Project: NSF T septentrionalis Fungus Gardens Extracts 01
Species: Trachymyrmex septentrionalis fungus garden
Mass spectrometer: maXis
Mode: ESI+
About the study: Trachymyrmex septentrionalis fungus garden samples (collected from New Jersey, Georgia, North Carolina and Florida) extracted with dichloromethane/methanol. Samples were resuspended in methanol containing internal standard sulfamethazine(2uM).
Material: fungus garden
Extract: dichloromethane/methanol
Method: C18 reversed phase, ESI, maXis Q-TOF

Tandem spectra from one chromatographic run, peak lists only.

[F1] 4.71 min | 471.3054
#mz, rel. int.
471.3018, 100.0
235.2074, 27.5
302.1932, 19.8
424.2989, 19.2
282.0562, 12.2
223.1402, 12.0
253.2164, 11.3
323.2304, 11.3
455.3191, 10.0
453.2922, 10.0
309.2203, 9.8
241.1916, 9.5
217.1952, 9.2
191.1811, 9.0
295.2026, 8.8
275.1614, 8.8
291.2145, 8.6
205.1539, 8.4
317.2220, 8.1
303.2025, 7.9
413.3522, 7.7
240.1470, 7.6
375.1883, 7.6
199.1429, 7.5
283.1653, 7.4
177.0846, 7.2
425.3156, 7.2
171.1084, 6.9
390.2599, 6.9
194.1526, 6.8
240.0740, 6.8
243.1329, 6.8
304.2422, 6.7
222.1752, 6.6
245.1203, 6.6
211.1547, 6.5

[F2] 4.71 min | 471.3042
#mz, rel. int.
471.3026, 100.0
302.1942, 28.9
424.3029, 28.0
184.1672, 25.0
253.2154, 16.9
223.1435, 15.4
328.2428, 14.1
437.3024, 12.3
185.1327, 11.9
187.1446, 11.4
235.2074, 10.0
329.2468, 9.7
187.1070, 9.4
327.2317, 8.8
191.1442, 8.5
263.1809, 8.0
267.2101, 7.7
469.2814, 6.6
215.1390, 6.5
324.2138, 6.5
453.3013, 6.4
203.1354, 6.0
241.1204, 6.0
245.1531, 6.0
367.1784, 5.8
221.0820, 5.8
271.1616, 5.8
201.1271, 5.7
188.1443, 5.7
205.1537, 5.3
243.1798, 5.3
303.1994, 5.3
289.1873, 5.2
197.1329, 5.1
238.2255, 5.1
435.3047, 5.1

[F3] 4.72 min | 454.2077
#mz, rel. int.
235.2044, 100.0
217.1931, 84.1
328.2445, 57.6
452.3109, 51.3
253.2161, 35.9
249.1557, 22.0
282.2400, 18.2
191.1793, 14.7
281.1880, 14.0
236.2036, 12.3
179.1349, 12.3
310.2296, 11.3
311.2345, 10.8
227.1335, 10.3
287.0538, 10.1
254.2207, 9.9
403.2112, 9.5
374.2460, 9.0
321.1812, 8.9
381.1960, 8.8
177.1575, 8.7
316.1344, 8.7
199.1450, 8.4
249.1192, 8.4
329.2476, 8.4
199.1207, 8.2
346.1404, 7.9
451.3052, 7.9
245.1967, 7.8
267.2226, 7.7
379.2891, 7.5
423.1248, 7.5
337.2379, 7.3
351.2753, 7.3
387.1999, 7.3
194.1616, 7.2

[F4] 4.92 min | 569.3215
#mz, rel. int.
205.1564, 100.0
201.1620, 80.1
407.3259, 32.3
567.3803, 31.2
527.3341, 23.7
206.1613, 18.8
187.1463, 14.7
177.1639, 14.3
203.1752, 13.8
189.1627, 12.5
435.3147, 12.4
203.1388, 12.2
202.1664, 11.3
453.3447, 11.2
233.1519, 10.5
258.1543, 8.9
409.3018, 8.8
281.2274, 8.3
408.3322, 8.0
253.1933, 7.6
175.1496, 7.4
199.1460, 7.1
343.1925, 7.0
219.1729, 6.9
567.3096, 6.8
248.1816, 6.4
215.1837, 6.4
239.1740, 6.4
247.1647, 6.2
213.1715, 6.1
389.3301, 6.1
219.1382, 6.1
204.1778, 6.0
178.1641, 5.8
176.1565, 5.7
528.3240, 5.7

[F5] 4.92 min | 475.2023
#mz, rel. int.
225.0905, 100.0
270.0553, 56.9
376.0956, 30.1
458.3625, 17.4
271.0586, 14.2
251.1277, 11.3
459.3715, 11.0
473.3107, 10.9
197.0962, 10.4
272.0516, 10.1
475.2019, 9.2
213.1275, 9.1
282.0517, 8.8
226.0960, 8.5
358.1569, 8.5
439.3255, 8.1
252.0523, 7.4
213.0860, 7.0
194.1099, 6.6
227.1757, 6.2
324.1946, 6.1
325.2177, 5.8
339.2240, 5.8
221.0868, 5.7
245.1193, 5.5
417.3665, 5.3
472.3009, 5.2
171.1198, 5.2
353.2141, 5.1
194.0100, 5.0
327.2295, 4.8
207.1429, 4.7
182.0980, 4.5
472.2535, 4.4
250.1378, 4.4
318.2184, 4.3

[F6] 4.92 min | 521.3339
#mz, rel. int.
392.2917, 100.0
521.3328, 54.9
393.2927, 16.3
219.1060, 10.3
187.1482, 9.8
504.3044, 8.4
166.0733, 8.2
293.1614, 6.5
175.1105, 6.4
183.1108, 6.0
225.1659, 5.9
175.1472, 5.7
235.1272, 5.7
201.1704, 5.2
259.1570, 5.2
419.2859, 4.9
433.3179, 4.9
339.2257, 4.8
371.2523, 4.8
397.2432, 4.7
376.2585, 4.7
452.9009, 4.7
395.2877, 4.5
203.1401, 4.5
220.0947, 4.5
263.1606, 4.5
241.1976, 4.4
404.9838, 4.1
435.2997, 4.1
270.1969, 4.0

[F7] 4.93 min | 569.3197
#mz, rel. int.
205.1575, 100.0
201.1626, 42.1
407.3295, 41.0
187.1484, 21.2
177.1613, 20.4
203.1790, 20.0
567.3796, 17.4
206.1640, 15.3
189.1602, 13.2
202.1640, 11.7
408.3337, 11.4
567.3434, 11.0
389.3147, 9.3
203.1413, 7.9
215.1787, 7.9
205.1979, 7.7
527.3334, 7.4
175.1484, 7.3
435.3316, 6.9
229.1910, 6.8
259.1625, 6.5
231.1748, 6.4
185.1324, 5.8
249.1521, 5.7
569.3203, 5.6
409.3397, 5.2
436.3302, 5.1
409.3029, 5.0
228.1148, 4.9
410.3448, 4.9
219.1681, 4.7
343.1384, 4.6
191.1758, 4.3
173.1303, 4.3
205.1191, 4.2
207.1736, 4.0

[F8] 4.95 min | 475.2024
#mz, rel. int.
225.0881, 100.0
197.0954, 58.9
413.3055, 32.1
261.1428, 18.7
415.2788, 17.7
226.0896, 17.3
223.1051, 17.0
251.1430, 15.1
456.3155, 14.4
376.0950, 14.2
259.1656, 14.1
241.1154, 13.7
358.1544, 13.5
270.0550, 13.0
303.2126, 12.9
473.3250, 12.8
253.1159, 12.1
251.1243, 11.8
349.2127, 11.7
197.1295, 10.9
257.1911, 10.4
178.0801, 9.9
245.1598, 9.9
180.1094, 9.7
343.1738, 9.7
265.1862, 9.5
193.1957, 9.4
175.0743, 9.2
437.7335, 9.0
201.1732, 9.0
414.2980, 9.0
205.1154, 8.9
300.2605, 8.9
416.2841, 8.9
278.1646, 8.8
315.1256, 8.7

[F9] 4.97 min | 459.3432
#mz, rel. int.
459.3449, 100.0
441.3408, 37.5
213.1639, 29.7
423.3300, 24.5
457.3420, 19.3
457.2689, 19.1
341.2530, 19.0
215.1062, 18.9
241.1574, 18.4
441.2216, 18.0
329.2205, 17.7
196.1112, 17.2
189.0887, 14.6
305.2082, 14.6
305.1776, 14.5
191.1010, 14.4
439.3109, 14.3
286.1854, 13.7
285.1859, 13.1
375.3201, 12.5
199.1463, 12.4
269.1490, 12.2
313.1242, 12.2
404.1682, 12.2
202.1058, 12.1
244.1411, 12.1
209.1287, 12.0
187.9675, 11.9
191.0471, 11.8
267.1812, 11.8
287.1968, 11.7
273.1851, 11.5
177.1281, 11.4
325.2068, 11.4
225.1633, 11.3
315.2303, 11.1

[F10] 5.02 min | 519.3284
#mz, rel. int.
217.1206, 100.0
517.3002, 71.5
453.2913, 66.2
225.1593, 65.6
437.3035, 64.6
199.1453, 62.9
203.1382, 62.6
223.1728, 62.0
217.1536, 61.0
175.1460, 57.0
422.2666, 57.0
519.3222, 54.7
205.1532, 50.1
218.0981, 48.9
517.1675, 48.2
215.1466, 47.5
249.1642, 47.2
235.1604, 44.6
419.2955, 43.9
231.1361, 41.0
331.2303, 40.3
321.9300, 39.4
340.2399, 38.4
263.1260, 38.0
311.2034, 38.0
375.0617, 38.0
425.0912, 37.7
434.2433, 37.7
275.1639, 37.4
277.1648, 36.4
245.1196, 35.7
336.2441, 35.1
421.3029, 35.1
463.2877, 35.1
187.1451, 34.8
471.3103, 34.8

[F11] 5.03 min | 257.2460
#mz, rel. int.
193.1603, 100.0
227.1133, 84.3
173.0282, 79.6
227.0354, 72.2
175.1421, 70.4
176.0916, 66.7
197.1123, 66.7
212.1101, 62.1
237.1461, 53.7
185.9947, 51.9
185.1304, 49.1
233.0667, 47.2
224.1531, 30.6

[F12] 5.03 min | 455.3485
#mz, rel. int.
201.1621, 100.0
189.1622, 98.3
203.1770, 60.6
217.1942, 40.9
269.2262, 38.8
217.1560, 37.3
241.1898, 37.3
391.3426, 34.7
187.1507, 34.3
410.3468, 34.3
207.1681, 32.8
230.1949, 31.3
231.2115, 31.3
255.2068, 29.6
213.1224, 28.3
203.1363, 27.8
259.2052, 27.6
395.2913, 27.4
293.2218, 26.6
342.2471, 26.6
277.1398, 26.5
229.1899, 25.3
265.1503, 25.1
365.2469, 25.1
453.3256, 24.2
215.1829, 24.0
439.3079, 24.0
199.1457, 23.3
301.0750, 23.1
393.3139, 22.9
357.2509, 22.7
241.1246, 22.5
213.1612, 22.1
271.2622, 22.1
227.1796, 21.6
256.2032, 21.0

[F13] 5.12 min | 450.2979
#mz, rel. int.
450.2967, 100.0
337.0213, 11.1
393.0834, 5.1
260.9884, 1.3
338.0323, 1.3
394.0846, 1.0
195.1093, 0.7
337.2164, 0.7
287.1966, 0.6
369.2204, 0.6
201.1571, 0.6
310.2251, 0.6
391.1841, 0.6
185.1252, 0.6
336.8851, 0.5
355.0325, 0.5
306.1044, 0.5
256.1192, 0.5
448.3202, 0.5
221.1542, 0.5
435.3276, 0.5

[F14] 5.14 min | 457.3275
#mz, rel. int.
250.1671, 100.0
285.1810, 81.7
251.1743, 75.7
259.1628, 44.1
454.3348, 38.8
455.2588, 38.3
191.1040, 35.3
271.1690, 35.0
457.3315, 34.3
313.2115, 33.0
239.1751, 29.5
243.1472, 28.9
379.2475, 26.2
455.3546, 26.1
225.1220, 24.9
239.1395, 24.4
365.2000, 23.8
185.1326, 22.6
441.3385, 22.6
217.1303, 22.1
247.1759, 21.9
199.1288, 21.3
395.2924, 21.1
323.1949, 20.6
443.2599, 20.5
209.1365, 20.3
343.2397, 20.3
193.1004, 19.8
245.2239, 19.6
285.1455, 18.8
208.1709, 18.7
267.1789, 18.7
219.1727, 18.5
423.2112, 18.3
313.1660, 17.8
312.1844, 17.3

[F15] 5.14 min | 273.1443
#mz, rel. int.
212.0711, 100.0
230.0798, 38.8
182.0573, 33.8
184.0809, 23.5
240.0604, 20.7
226.1318, 15.9
175.0446, 15.5
187.0672, 14.9
195.1393, 13.5
219.2203, 13.5
213.0686, 12.9
232.0805, 12.5
181.0534, 12.0
226.1544, 11.2
201.0470, 11.1
245.0296, 11.0
221.0943, 10.3
195.1021, 9.7
213.1467, 9.6
188.1531, 9.4
215.1159, 8.9
211.7921, 8.4
241.0667, 7.0
255.0950, 6.9
192.1788, 4.2

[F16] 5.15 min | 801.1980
#mz, rel. int.
177.0536, 100.0
317.0634, 76.2
318.0645, 14.9
178.0554, 12.9
318.2177, 4.9
245.1130, 4.7
401.3008, 4.2
798.4494, 4.0

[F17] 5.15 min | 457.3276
#mz, rel. int.
250.1715, 100.0
397.3093, 87.5
285.1853, 49.1
191.1072, 45.3
199.1474, 45.3
455.3207, 42.4
271.1697, 39.3
227.1422, 37.5
297.2131, 35.2
223.1438, 34.2
245.2279, 34.1
287.1596, 34.1
188.1583, 33.9
251.1804, 32.3
201.1284, 32.1
395.2224, 30.1
259.1293, 29.7
396.1757, 28.1
441.3279, 27.7
253.1982, 27.5
439.3174, 26.6
283.1655, 26.4
379.3033, 26.1
286.1895, 24.3
196.0829, 23.9
339.2148, 23.9
233.1101, 23.7
245.1580, 23.2
395.2923, 23.0
199.1069, 22.1
419.2763, 22.1
439.2775, 21.7
204.0957, 21.6
221.1217, 21.4
363.2852, 21.2
187.1153, 20.7

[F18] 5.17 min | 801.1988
#mz, rel. int.
177.0511, 100.0
317.0640, 46.3
318.0685, 28.7
487.3042, 13.4
317.1213, 9.9
799.4788, 9.0
177.0869, 8.8
415.2850, 8.4
503.3297, 8.0
305.1735, 7.5
385.2376, 7.5
417.2341, 7.3
410.3144, 7.3
254.0950, 7.0
490.2511, 6.9
201.1625, 6.8
460.1034, 6.8
328.0912, 6.8
538.3364, 6.7
316.1527, 6.6
433.1978, 6.6
298.1941, 6.5
384.2159, 6.4
219.1408, 6.2
745.3509, 6.2
494.1935, 6.2
301.2148, 6.0
485.1433, 6.0
329.2435, 6.0
306.1756, 5.9
454.2194, 5.8
220.1049, 5.8
252.9961, 5.8
516.2781, 5.8
297.1443, 5.7
293.1675, 5.7

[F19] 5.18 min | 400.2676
#mz, rel. int.
254.1378, 100.0
236.1272, 45.8
336.2143, 16.2
255.1372, 13.6
268.1539, 11.8
208.1307, 5.9
398.3255, 5.9
318.2042, 5.2
176.1033, 5.1
204.1000, 4.5
209.1367, 4.3
237.1348, 4.3
190.1246, 4.1

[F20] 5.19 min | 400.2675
#mz, rel. int.
254.1383, 100.0
236.1267, 39.9
368.2376, 19.0
336.2093, 15.1
208.1294, 10.6
222.1132, 10.0
237.1260, 9.8
246.2294, 9.5
398.3179, 9.2
213.1255, 8.4
334.2029, 7.2
335.1738, 6.9
285.1432, 6.8
247.0996, 6.6
205.1062, 6.4
199.1464, 6.3
290.2139, 6.3
221.0821, 6.0
379.0247, 5.9
259.1829, 5.9
259.0917, 5.8
234.1284, 5.8
235.1530, 5.5
243.1123, 5.3
349.1429, 5.3
268.1521, 5.0
373.2726, 5.0
283.1247, 4.9
316.1876, 4.9
215.1470, 4.9
255.1371, 4.9
190.0929, 4.8
179.0812, 4.7
236.2186, 4.7
203.1739, 4.7
266.0823, 4.7

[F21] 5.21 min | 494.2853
#mz, rel. int.
335.2572, 100.0
450.2988, 39.3
267.1728, 26.4
492.3463, 22.9
336.2586, 17.8
349.2269, 15.2
258.1805, 14.6
304.2577, 13.7
277.2198, 13.6
261.2247, 13.5
307.1508, 13.5
451.3022, 13.4
195.1183, 13.1
272.0691, 13.0
189.0951, 12.4
227.1856, 12.4
251.1831, 12.4
355.2667, 12.3
492.3078, 12.2
183.1397, 12.0
185.1843, 11.9
358.2306, 11.5
316.1253, 11.0
429.2273, 10.8
213.1286, 10.6
428.3221, 10.6
191.1048, 10.4
220.1757, 10.1
305.0993, 10.1
258.1162, 9.9
205.1573, 9.8
237.1150, 9.8
243.1768, 9.8
396.2984, 9.6
317.2621, 9.3
360.1281, 9.3

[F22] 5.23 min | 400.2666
#mz, rel. int.
254.1364, 100.0
236.1279, 38.5
336.2132, 20.5
255.1384, 16.5
290.2093, 13.7
268.1517, 12.0
190.1207, 8.0
237.1295, 8.0
286.1787, 7.5
318.2036, 7.4
206.1120, 6.9
304.1927, 6.8
222.1098, 6.2
204.1016, 6.1
286.0741, 5.3
368.2437, 5.2
269.1566, 5.1
247.0864, 5.0
383.2180, 4.3
264.0629, 4.2
271.1235, 4.2
308.2148, 4.2
192.1050, 4.2
193.1062, 4.1

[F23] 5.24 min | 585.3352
#mz, rel. int.
216.1218, 100.0
371.2110, 19.0
585.3333, 14.2
228.1228, 10.7
202.1071, 9.9
367.2422, 8.6
324.2170, 8.4
298.2014, 7.7
372.2163, 6.0
217.1276, 5.4
582.3245, 4.5
583.2547, 4.4
583.3365, 4.4
409.0932, 4.4
373.2129, 4.3
487.2695, 4.3

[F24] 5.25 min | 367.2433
#mz, rel. int.
367.2436, 100.0
236.1201, 50.1
351.1845, 33.2
275.1949, 30.5
333.1721, 30.1
236.1477, 27.6
247.0638, 25.0
287.1963, 24.3
288.1944, 23.9
337.2325, 23.9
176.1057, 23.5
194.0961, 23.5
185.0983, 23.3
205.1270, 20.6
250.2103, 20.6
258.1227, 20.4
287.1291, 20.0
280.1079, 19.8
221.0342, 19.4
271.1562, 19.0
223.1354, 18.8
261.0826, 18.4
234.1070, 18.2
213.1233, 18.1
184.0868, 17.5
319.0629, 17.5
234.1519, 16.9
219.1114, 16.7
247.0888, 16.7
267.1194, 16.7
289.1734, 16.7
323.1545, 16.7
249.0662, 16.3
307.1877, 16.3
323.1314, 16.1
192.0652, 15.9

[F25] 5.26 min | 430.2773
#mz, rel. int.
252.1218, 100.0
284.1476, 28.3
253.1245, 10.7
234.1107, 7.2
379.0310, 5.7
361.0223, 4.8
285.1508, 4.5
325.0005, 4.3

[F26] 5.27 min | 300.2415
#mz, rel. int.
300.2417, 100.0
218.1637, 35.7
219.1691, 10.5
239.0832, 2.9
201.1422, 2.1
180.0862, 1.9
231.0294, 1.8
286.0539, 1.7
262.0923, 1.5
239.1720, 1.5
279.1179, 1.5

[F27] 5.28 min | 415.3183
#mz, rel. int.
415.3162, 100.0
397.3097, 22.0
379.2937, 19.2
229.1551, 17.8
197.1293, 16.5
211.1502, 15.4
225.1592, 14.3
243.2072, 14.1
185.1296, 11.8
255.1793, 10.5
269.1873, 10.1
251.1783, 9.9
285.1787, 9.9
353.2896, 9.7
203.1757, 9.2
287.1951, 8.8
235.1453, 8.6
252.1832, 8.4
201.1289, 8.3
241.1568, 8.0
287.2141, 7.8
385.2471, 7.8
215.1408, 7.3
219.1347, 7.2
361.2859, 7.2
213.1614, 7.1
317.2331, 6.9
201.1609, 6.7
183.1166, 6.2
299.1929, 6.1
220.0514, 6.0
281.1845, 6.0
204.1873, 6.0
274.1843, 5.9
239.1780, 5.9
176.1186, 5.7

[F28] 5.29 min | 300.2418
#mz, rel. int.
300.2390, 100.0
218.1633, 32.5
240.2352, 5.5
225.1237, 5.4
296.0998, 4.5
224.0567, 4.2
201.1360, 3.8
269.0723, 3.6
210.1050, 3.6
187.1461, 3.4
255.1706, 3.3
281.1027, 3.3
263.1786, 3.2
242.1646, 3.1
286.1604, 3.1
294.0999, 3.1
240.1810, 3.1
213.1046, 3.0
275.1097, 3.0
211.1192, 3.0
256.2113, 3.0
284.2247, 2.9
197.0421, 2.8
227.1839, 2.7
215.0631, 2.6
267.1750, 2.5
229.0130, 2.5
245.1144, 2.3
252.2688, 2.2
219.1707, 2.1
269.1595, 2.1
217.1213, 2.1
218.0460, 2.0
241.0444, 2.0
255.2121, 2.0
197.0815, 1.8

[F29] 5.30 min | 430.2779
#mz, rel. int.
252.1212, 100.0
284.1485, 37.5
253.1296, 13.5
366.2211, 12.3
334.1964, 9.4
234.1099, 7.1
316.1922, 4.8
306.1992, 4.7
285.1502, 4.5
361.0221, 4.3
206.1153, 4.0

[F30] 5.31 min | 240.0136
#mz, rel. int.
179.9935, 100.0
179.0669, 31.7
180.9950, 18.3
207.9824, 16.7
181.9850, 13.2
179.1279, 12.2
209.0471, 11.7
222.0616, 10.0
180.0711, 4.6
208.9877, 4.4

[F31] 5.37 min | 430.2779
#mz, rel. int.
366.2252, 100.0
208.1321, 53.7
334.2013, 53.1
316.1871, 31.7
367.2276, 22.3
209.1361, 13.4
256.1674, 13.0
348.2154, 12.4
284.1557, 12.0
398.2457, 10.9
252.1216, 10.8
219.1796, 9.8
308.1465, 8.7
244.0977, 7.8
253.1269, 7.7
219.1244, 7.7
335.2060, 7.4
294.1330, 7.0
176.1064, 6.7
206.1171, 6.6
327.1343, 6.4
183.1104, 6.3
191.1753, 6.1
368.2311, 5.8
218.0416, 5.7
211.0694, 5.6
173.1026, 5.6
428.3567, 5.6
199.0966, 5.5
219.0866, 5.5
236.1292, 5.5
349.2260, 5.4
295.1435, 5.2
304.1789, 5.0
171.0619, 5.0
174.0986, 4.9

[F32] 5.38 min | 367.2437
#mz, rel. int.
367.2383, 100.0
202.1226, 49.7
244.1310, 35.5
285.2162, 34.9
279.1819, 34.4
190.1217, 32.7
276.1894, 31.5
211.0222, 30.4
213.0347, 29.5
304.1807, 29.5
363.0956, 29.3
235.1159, 27.6
208.1278, 26.7
290.0330, 26.4
334.2311, 26.1
243.1770, 25.9
177.1643, 24.7
236.1230, 23.9
276.0889, 23.3
318.2107, 23.3
173.0991, 22.7
189.1776, 22.2
271.1412, 21.9
229.1193, 21.6
255.1764, 21.3
217.1655, 19.6
231.1315, 18.8
289.1496, 18.5
341.1613, 17.9
259.1920, 17.3
333.1304, 17.3
282.1358, 17.0
216.1346, 16.5
227.1363, 16.2
251.0934, 15.6
349.1903, 15.6

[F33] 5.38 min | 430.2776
#mz, rel. int.
366.2235, 100.0
334.1993, 42.2
316.1880, 40.7
208.1310, 37.9
252.1237, 16.8
348.2130, 15.6
253.1266, 14.9
284.1586, 12.7
236.1289, 12.1
234.1110, 10.7
317.1917, 8.6
367.2281, 8.4
379.0277, 7.1
247.0826, 7.1
171.1189, 6.9
215.1938, 6.6
269.2340, 6.5
203.1548, 6.3
206.1242, 6.1
291.1310, 6.1
261.1051, 6.1
194.0784, 6.0
275.1054, 6.0
224.1326, 5.9
251.0902, 5.7
395.2810, 5.7
194.0992, 5.6
385.1589, 5.6
221.0798, 5.5
174.1137, 5.4
219.1286, 5.4
277.1246, 5.4
355.2260, 5.4
311.1049, 5.3
274.1765, 5.2
277.2010, 5.2

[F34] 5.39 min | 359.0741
#mz, rel. int.
328.0568, 100.0
344.0529, 95.5
313.0315, 90.9
359.0721, 55.3
329.0352, 52.5
343.0419, 39.9
285.0371, 29.9
345.0566, 29.9
189.1611, 24.0
271.2066, 22.4
287.0514, 22.1
315.0503, 21.0
241.0118, 19.4
286.0052, 16.7
306.1922, 16.3
212.0802, 15.8
299.0510, 15.8
204.0786, 15.7
184.0462, 14.8
301.0442, 14.8
330.0310, 14.7
289.0586, 14.5
315.0902, 14.4
243.1023, 13.8
231.0274, 13.2
270.0114, 13.0
256.0795, 12.9
221.1540, 12.8
298.0468, 12.8
203.1190, 12.6
183.1226, 12.5
335.0915, 12.3
284.2131, 12.2
207.0589, 12.0
244.1060, 11.9
335.0661, 11.4

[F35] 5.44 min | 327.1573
#mz, rel. int.
203.1081, 100.0
281.1864, 75.8
188.0807, 49.8
308.2119, 24.6
204.1082, 24.5
253.0865, 23.3
298.1243, 21.4
327.1530, 19.8
228.1084, 19.5
248.0755, 17.1
263.1030, 16.3
283.1004, 15.8
211.0671, 15.5
166.0813, 15.3
268.0798, 13.3
235.1075, 13.0
172.0887, 12.6
183.0717, 12.4
223.1451, 12.4
266.0835, 12.2
196.0513, 11.9
167.0890, 11.6
287.1153, 11.6
237.1660, 11.3
242.1380, 11.3
283.1975, 11.3
240.0810, 11.2
248.2023, 11.2
265.1656, 11.2
308.9770, 11.2
246.0917, 11.0
271.0949, 10.7
280.1254, 10.5
228.1775, 10.4
285.1269, 10.4
191.1357, 10.2

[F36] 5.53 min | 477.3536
#mz, rel. int.
287.1975, 100.0
477.3481, 86.7
185.1321, 85.5
227.1841, 82.0
191.1062, 80.4
205.0946, 55.7
423.3206, 52.1
397.2849, 51.4
211.1415, 50.6
239.1780, 49.8
202.1675, 49.4
423.2921, 49.4
227.1037, 48.6
237.1678, 48.2
341.1097, 47.5
285.1888, 47.1
319.1207, 46.3
325.2209, 45.9
439.3109, 45.1
186.0506, 44.7
245.1528, 44.3
279.1289, 43.5
422.2598, 43.5
441.3411, 42.4
269.1867, 41.6
268.1779, 41.2
283.1952, 41.2
208.1259, 40.8
256.2104, 40.8
258.0605, 39.6
175.0869, 39.2
442.2059, 39.2
209.1473, 38.8
242.0763, 38.0
405.3138, 38.0
239.1378, 37.7

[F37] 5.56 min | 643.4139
#mz, rel. int.
333.2020, 100.0
334.2038, 28.5
335.2168, 17.8
641.3550, 11.3
331.1733, 10.3
641.2563, 9.9
389.2043, 7.9
247.0844, 6.4
589.2054, 6.4
641.3143, 6.0
640.4080, 5.8
539.2833, 5.7
387.2010, 5.5
189.1857, 5.4
320.1552, 5.4
565.2449, 5.4
568.1629, 5.4
351.2043, 5.3
497.3384, 5.3
412.2935, 5.2
602.3726, 5.1
544.6116, 5.0
640.3821, 5.0
474.2495, 4.9
514.4077, 4.9
261.0513, 4.8
303.1565, 4.8
195.0623, 4.8
484.3034, 4.8
232.1291, 4.7
267.1609, 4.7
582.2788, 4.7
322.1463, 4.5
473.3166, 4.5
219.0363, 4.5
275.0912, 4.5

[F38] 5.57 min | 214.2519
#mz, rel. int.
214.2508, 100.0
199.1530, 4.6
195.0623, 2.5

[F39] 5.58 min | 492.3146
#mz, rel. int.
201.1631, 100.0
211.1346, 52.6
187.1480, 39.6
189.1637, 39.2
199.1476, 31.9
190.1666, 29.2
229.1927, 25.6
216.1849, 23.5
208.1067, 19.7
215.1743, 19.0
229.1425, 18.3
213.1691, 17.0
347.2159, 16.2
191.1735, 16.1
301.1786, 15.5
379.3392, 15.2
193.1186, 15.1
203.1752, 15.1
329.2429, 14.6
389.3180, 14.2
407.3275, 13.9
409.3071, 13.7
183.1149, 13.5
233.2217, 13.1
195.1183, 13.0
212.1364, 12.9
276.9980, 12.9
283.2388, 12.5
472.3456, 12.5
173.1336, 12.2
243.2197, 12.0
197.1273, 11.8
225.0816, 11.0
313.1812, 10.9
291.1070, 10.5
490.2941, 10.4

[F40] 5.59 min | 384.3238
#mz, rel. int.
384.3213, 100.0
257.1888, 13.8
215.1458, 11.7
213.1612, 11.4
364.1667, 11.4
239.1755, 8.6
262.1625, 7.9
197.1422, 7.8
187.1432, 7.5
247.1946, 7.2
368.2198, 7.0
260.0594, 6.3
368.2823, 6.2
251.1741, 6.1
201.0776, 6.1
171.1129, 6.0
227.1395, 6.0
320.3098, 6.0
225.0845, 5.7
249.1030, 5.6
231.1837, 5.5
271.0417, 5.5
300.0371, 5.4
226.1427, 5.4
286.2618, 5.4
289.2245, 5.3
314.2855, 5.3
221.1282, 5.2
201.1591, 5.1
249.1767, 5.1
187.1051, 4.9
198.1361, 4.9
237.1676, 4.9
231.0752, 4.8
335.1371, 4.7
242.0492, 4.6
